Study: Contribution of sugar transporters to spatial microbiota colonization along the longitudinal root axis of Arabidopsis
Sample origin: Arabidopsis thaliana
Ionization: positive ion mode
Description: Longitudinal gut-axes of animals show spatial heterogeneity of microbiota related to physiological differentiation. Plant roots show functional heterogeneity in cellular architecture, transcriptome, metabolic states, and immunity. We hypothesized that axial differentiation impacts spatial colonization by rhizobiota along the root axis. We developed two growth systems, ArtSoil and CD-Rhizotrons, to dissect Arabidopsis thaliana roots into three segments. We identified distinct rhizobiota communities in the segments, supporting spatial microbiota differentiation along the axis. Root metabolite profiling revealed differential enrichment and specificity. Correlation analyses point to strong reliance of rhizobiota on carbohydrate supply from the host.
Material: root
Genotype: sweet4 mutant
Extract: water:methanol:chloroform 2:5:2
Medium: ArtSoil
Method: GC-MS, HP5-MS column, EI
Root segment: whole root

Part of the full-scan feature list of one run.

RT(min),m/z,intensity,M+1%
6.93,129.0,4.9e3,-
6.94,108.0,4.1e3,-
6.94,124.1,1.0e4,15
6.94,138.1,8.2e3,-
6.94,94.0,6.8e3,-
6.94,105.0,3.8e3,-
6.94,140.1,3.4e3,-
6.94,65.0,2.1e3,-
6.95,87.1,1.6e4,-
6.95,139.1,1.5e4,-
6.95,126.0,1.5e4,-
6.95,82.1,1.3e4,-
6.95,96.1,1.2e4,-
6.95,81.0,9.7e3,-
6.95,67.0,8.2e3,-
6.95,95.1,7.4e3,-
6.95,122.1,7.2e3,-
6.95,123.1,6.8e3,-
6.95,141.1,6.8e3,-
6.95,93.0,4.6e3,-
6.95,111.0,4.5e3,-
6.95,112.0,4.2e3,-
6.95,101.0,3.1e3,-
6.95,121.0,2.8e3,-
6.95,80.0,6.6e3,-
6.96,115.0,3.9e3,-
6.96,100.0,3.0e3,-
6.98,251.1,1.3e4,22
6.98,113.1,8.7e3,-
6.98,182.0,2.3e3,-
6.99,99.0,3.2e3,-
6.99,195.0,2.8e3,-
6.99,210.0,9.1e3,-
6.99,171.0,9.1e3,14
6.99,68.1,7.3e3,-
6.99,143.1,5.5e3,-
6.99,220.0,4.3e3,-
6.99,112.0,2.9e3,-
7.00,212.1,5.7e3,21
7.00,109.0,5.1e3,-
7.00,156.0,4.5e3,-
7.00,114.0,3.9e3,-
7.00,102.0,3.3e3,-
7.00,119.9,2.3e3,-
7.00,161.0,2.2e3,-
7.01,190.0,7.3e3,-
7.01,133.0,5.9e3,-
7.01,219.0,4.2e3,-
7.01,175.0,3.2e3,20
7.01,191.0,2.8e3,-
7.01,189.0,2.1e3,-
7.02,204.1,2.5e3,-
7.04,125.0,7.7e3,-
7.04,169.0,5.4e3,18
7.04,95.0,2.4e3,-
7.04,225.0,4.5e3,-
7.04,205.0,3.0e3,-
7.04,221.0,2.9e3,-
7.07,151.0,2.2e3,-
7.08,150.0,7.0e3,-
7.08,121.9,2.4e3,-
7.13,66.9,3.8e3,-
7.13,165.0,3.7e3,-
7.13,118.0,1.8e4,-
7.13,175.0,1.5e4,-
7.13,116.0,1.5e4,-
7.13,61.0,1.3e4,9
7.13,71.1,1.2e4,-
7.13,144.0,1.2e4,-
7.13,188.0,9.8e3,-
7.13,164.0,8.6e3,-
7.13,176.0,7.7e3,-
7.13,99.1,6.3e3,-
7.13,143.0,5.4e3,-
7.13,113.0,5.3e3,-
7.13,114.0,4.5e3,-
7.13,151.0,4.5e3,-
7.13,189.0,4.4e3,-
7.13,129.0,3.8e3,-
7.13,106.0,2.7e3,-
7.13,158.0,8.7e3,-
7.13,85.0,7.0e3,-
7.15,177.0,4.5e3,-
7.15,193.0,2.1e3,-
7.15,339.0,3.1e3,-
7.15,251.0,3.0e3,25
7.15,248.9,2.4e3,-
7.16,154.0,3.0e3,-
7.16,322.9,2.2e3,-
7.16,81.0,1.1e4,-
7.16,111.0,9.3e3,-
7.16,83.0,2.3e3,-
7.16,109.0,2.1e3,-
7.17,216.0,2.5e3,-
7.17,231.0,2.1e3,-
7.17,142.1,1.7e4,-
7.17,112.1,3.5e3,-
7.17,98.0,3.4e3,-
7.17,84.0,3.4e3,-
7.17,113.1,7.7e3,-
7.21,101.0,8.7e3,-
7.21,129.0,5.9e3,-
7.21,116.1,5.6e3,-
7.21,173.0,4.7e3,20
7.21,160.0,2.8e3,20
7.21,111.0,4.1e3,-
7.24,165.0,2.1e3,-
7.25,234.0,2.1e3,-
7.26,137.0,4.1e3,-
7.27,86.1,1.5e4,-
7.28,165.0,2.7e3,-
7.28,146.1,2.4e3,-
7.28,355.1,6.5e3,36
7.28,266.9,4.8e3,31
7.29,152.0,6.0e3,18
7.29,167.0,2.0e3,19
7.32,71.1,9.1e3,-
7.32,99.1,2.8e3,-
7.32,85.1,6.9e3,-
7.34,191.0,3.0e3,-
7.37,201.1,2.3e3,-
7.39,117.0,1.0e4,-
7.39,132.0,4.1e3,-
7.39,129.0,2.5e3,-
7.39,187.1,1.6e4,19
7.40,152.0,2.1e3,-
7.41,128.0,4.4e3,-
7.42,355.1,3.7e3,29
7.42,267.0,3.3e3,30
7.44,115.0,3.4e3,-
7.44,159.0,2.6e3,-
7.44,114.0,4.2e3,-
7.44,189.0,2.0e3,-
7.44,216.1,8.8e3,25
7.44,188.1,8.4e3,-
7.45,146.0,3.9e3,-
7.45,102.0,2.1e3,-
7.46,179.0,3.7e3,-
7.46,117.0,4.2e3,-
7.46,136.0,3.2e3,-
7.46,151.0,2.0e3,-
7.47,106.0,1.1e4,-
7.47,195.1,8.8e3,20
7.47,178.0,5.8e3,-
7.47,82.6,5.1e3,-
7.47,105.0,3.3e3,-
7.47,150.0,3.1e3,-
7.47,104.0,2.4e3,-
7.51,89.0,3.0e3,-
7.51,189.0,3.6e3,17
7.52,70.1,1.3e4,-
7.52,87.0,2.3e3,-
7.52,249.0,7.6e3,-
7.52,250.9,3.2e3,-
7.52,192.9,2.1e3,-
7.52,265.0,1.4e4,28
7.52,207.0,1.4e4,21
7.52,86.1,1.3e4,-
7.52,191.0,4.3e3,22
7.52,249.9,2.3e3,-
7.52,187.1,5.4e3,-
7.52,205.0,2.0e3,-
7.55,97.1,5.5e3,-
7.55,68.0,3.5e3,-
7.55,109.1,3.1e3,-
7.55,82.1,2.9e3,-
7.55,124.1,2.2e3,-
7.55,81.0,2.1e3,-
7.56,137.0,2.3e3,-
7.56,133.0,1.5e4,-
7.56,211.0,1.3e4,18
7.56,256.0,1.1e4,24
7.56,135.0,8.2e3,-
7.56,195.0,7.7e3,18
7.56,89.0,3.7e3,-
7.56,119.0,2.5e3,-
7.56,181.0,2.1e3,-
7.57,98.0,6.2e3,-
7.57,166.9,2.4e3,-
7.59,166.0,2.8e3,-
7.60,151.1,3.7e3,-
7.67,266.9,2.2e3,-
7.67,101.1,3.9e3,-
7.67,105.0,3.2e3,-
7.67,355.0,2.1e3,32
7.68,103.0,1.2e4,-
7.68,102.0,1.1e4,-
7.68,146.1,9.0e3,-
7.68,86.0,8.7e3,-
7.68,191.1,8.6e3,20
7.68,119.1,7.5e3,-
7.68,104.0,6.2e3,-
7.68,100.0,5.7e3,-
7.68,171.0,4.5e3,-
7.68,162.0,3.8e3,-
7.68,116.0,3.8e3,-
7.68,88.0,3.3e3,-
7.68,61.0,2.3e3,-
7.68,176.0,2.8e3,-
7.68,115.0,2.4e3,-
7.69,253.0,1.2e4,19
7.69,225.0,4.4e3,25
7.69,227.0,3.9e3,15
7.69,237.0,3.5e3,25
7.72,216.1,4.4e3,-
7.72,172.0,2.4e3,-
7.72,188.0,3.5e3,-
7.73,117.0,4.1e3,-
7.73,114.0,2.6e3,-
7.73,210.0,2.2e3,-
7.73,98.1,1.8e4,-
7.73,112.1,1.4e4,-
7.73,113.1,1.4e4,-
7.73,139.0,1.2e4,-
7.73,83.1,8.0e3,-
7.73,141.1,7.4e3,15
7.73,106.0,2.6e3,-
7.73,67.0,2.6e3,-
7.73,82.1,2.6e3,-
7.73,68.1,2.4e3,-
7.73,111.1,2.1e3,-
7.74,140.1,6.4e3,-
7.74,97.1,5.3e3,-
7.79,117.0,5.4e3,-
7.79,201.1,4.0e3,24
7.80,85.1,9.3e3,-
7.80,113.0,2.7e3,-
7.81,112.1,9.3e3,-
7.81,181.0,7.2e3,15
7.82,82.0,2.2e3,-
7.82,169.0,4.0e3,21
7.86,85.1,9.0e3,-
7.87,89.0,2.7e3,-
7.89,71.1,1.3e4,-
7.89,98.1,4.1e3,-
7.89,113.1,3.5e3,-
7.89,99.1,3.4e3,-
7.89,112.1,3.6e3,-
7.92,95.0,2.6e3,-
7.92,91.0,5.9e3,-
7.92,63.0,3.6e3,-
7.92,88.0,2.4e3,-
7.92,198.0,2.4e3,-
7.92,195.0,2.1e3,20
7.92,231.9,2.0e3,14
7.92,61.0,2.0e3,-
7.93,285.1,1.0e4,17
7.93,118.0,5.8e3,-
7.93,108.0,3.9e3,-
7.93,86.0,2.9e3,-
7.93,116.0,4.5e3,-
7.93,143.0,4.2e3,-
7.93,117.0,1.1e4,-
7.93,132.0,6.1e3,-
7.93,83.0,3.5e3,-
7.94,215.1,8.5e3,19
7.94,145.0,2.0e3,-
7.96,369.1,9.6e3,39
7.96,265.0,2.7e3,-
7.98,156.0,8.0e3,19
7.98,71.1,1.3e4,-
7.98,99.1,3.3e3,-
7.99,85.1,9.7e3,-
7.99,70.1,5.7e3,-
7.99,141.1,3.9e3,-
7.99,140.1,2.5e3,-
7.99,86.0,2.8e3,-
7.99,128.0,2.3e3,-
8.00,100.0,5.9e3,-
8.00,101.0,2.4e3,-
8.03,169.0,1.3e4,22
8.03,193.0,5.2e3,22
8.04,87.0,2.3e3,-
8.04,128.1,2.2e3,-
8.05,133.0,1.1e4,-
8.05,105.0,5.6e3,-
8.08,169.0,1.5e4,15
8.08,98.0,2.2e3,-
8.09,227.1,5.3e3,24
8.09,217.1,4.0e3,20
8.10,212.0,2.1e3,-
8.10,255.0,2.3e3,-
8.10,211.0,7.7e3,-
8.12,111.0,2.5e3,-
8.15,180.0,5.1e3,13
8.15,379.0,3.9e3,23
8.15,322.0,2.1e3,17
8.16,207.0,1.0e4,24
8.16,265.0,8.1e3,26
8.16,249.0,4.6e3,27
8.16,250.9,2.3e3,-
8.17,133.0,6.3e3,-
8.17,74.1,1.0e4,-
8.17,132.0,5.9e3,-
8.17,205.0,1.9e3,-
8.18,146.1,1.3e4,-
8.18,100.0,8.0e3,-
8.18,87.0,7.5e3,-
8.18,204.1,5.2e3,-
8.18,186.0,5.2e3,-
8.18,64.0,3.1e3,-
8.18,114.0,2.9e3,-
8.18,101.0,2.8e3,-
8.18,157.0,2.6e3,21
8.19,174.1,1.1e4,-
8.20,155.0,3.0e3,-
8.21,96.0,2.2e3,-
8.21,209.0,2.2e3,26
8.22,221.0,2.5e3,23
8.24,98.1,2.5e3,-
8.25,144.0,3.0e3,-
8.26,248.0,5.1e3,25
8.27,104.0,2.2e3,-
8.28,106.0,1.6e4,-
8.28,103.0,1.3e4,-
8.28,101.0,7.5e3,-
8.28,191.1,7.3e3,17
8.28,61.0,2.2e3,-
8.28,88.1,4.4e3,-
8.28,145.0,3.3e3,-
8.28,95.0,2.3e3,-
8.28,100.0,5.8e3,-
8.28,89.0,4.2e3,-
8.28,205.1,2.7e3,20
8.32,231.0,2.0e3,17
8.32,98.0,3.0e3,-
8.32,112.1,2.3e3,-
8.32,228.0,7.0e3,26
8.33,194.1,4.8e3,-
8.33,110.0,1.8e4,7
8.33,241.0,5.4e3,-
8.33,336.0,1.1e4,18
8.33,242.1,4.6e3,-
8.33,227.0,3.3e3,-
8.33,211.0,2.7e3,22
8.33,224.9,2.0e3,-
8.35,155.1,2.3e3,-
8.36,113.1,4.7e3,-
8.37,217.0,5.6e3,22
8.39,140.1,2.4e3,-
8.42,65.0,1.5e4,-
8.42,80.0,1.3e4,-
8.42,66.0,1.2e4,-
8.42,115.0,1.1e4,-
8.42,119.1,9.5e3,14
8.42,105.0,8.7e3,-
8.42,128.0,7.2e3,-
8.42,159.1,6.8e3,-
8.42,64.0,6.5e3,-
8.42,145.1,5.1e3,-
8.42,104.0,2.6e3,-
8.43,118.0,4.0e3,-
8.43,160.1,2.2e3,-
8.43,102.0,2.0e3,-
8.44,103.0,7.3e3,-
8.44,133.0,7.2e3,-
8.44,146.1,4.8e3,-
8.44,100.0,3.9e3,-
8.44,80.9,2.3e3,-
8.44,114.1,2.0e3,-
8.45,144.0,5.8e3,-
8.45,113.1,4.7e3,-
8.45,219.1,4.0e3,23
8.45,140.1,1.9e3,-
8.45,234.0,2.5e3,-
8.45,84.1,7.3e3,-
8.45,99.1,6.7e3,-
8.45,70.1,5.9e3,-
8.45,141.1,4.9e3,-
8.45,155.1,4.1e3,-
8.46,97.0,2.5e3,-
8.46,67.0,2.7e3,-
8.46,129.0,7.3e3,-
8.46,157.0,2.2e3,-
8.46,118.0,4.0e3,-
8.48,228.0,1.1e4,20
8.49,125.0,2.5e3,-
8.50,98.0,3.0e3,-
8.50,171.1,3.8e3,-
8.50,211.1,3.2e3,-
8.52,186.0,3.9e3,23
8.57,114.0,5.8e3,-
8.57,117.0,4.4e3,-
8.57,172.1,4.4e3,-
8.57,115.0,2.6e3,-
8.57,116.0,2.0e3,-
8.57,133.0,1.3e4,-
8.57,262.1,9.9e3,25
8.57,87.0,4.3e3,-
8.57,188.0,3.1e3,-
8.58,189.0,2.7e3,-
8.58,144.0,1.9e3,-
8.58,259.0,5.0e3,19
8.58,128.0,2.4e3,-
8.59,180.0,3.0e3,-
8.61,240.0,2.0e3,-
8.64,68.1,2.0e3,-
8.64,99.1,9.6e3,-
8.64,84.1,7.9e3,-
8.64,155.1,6.0e3,-
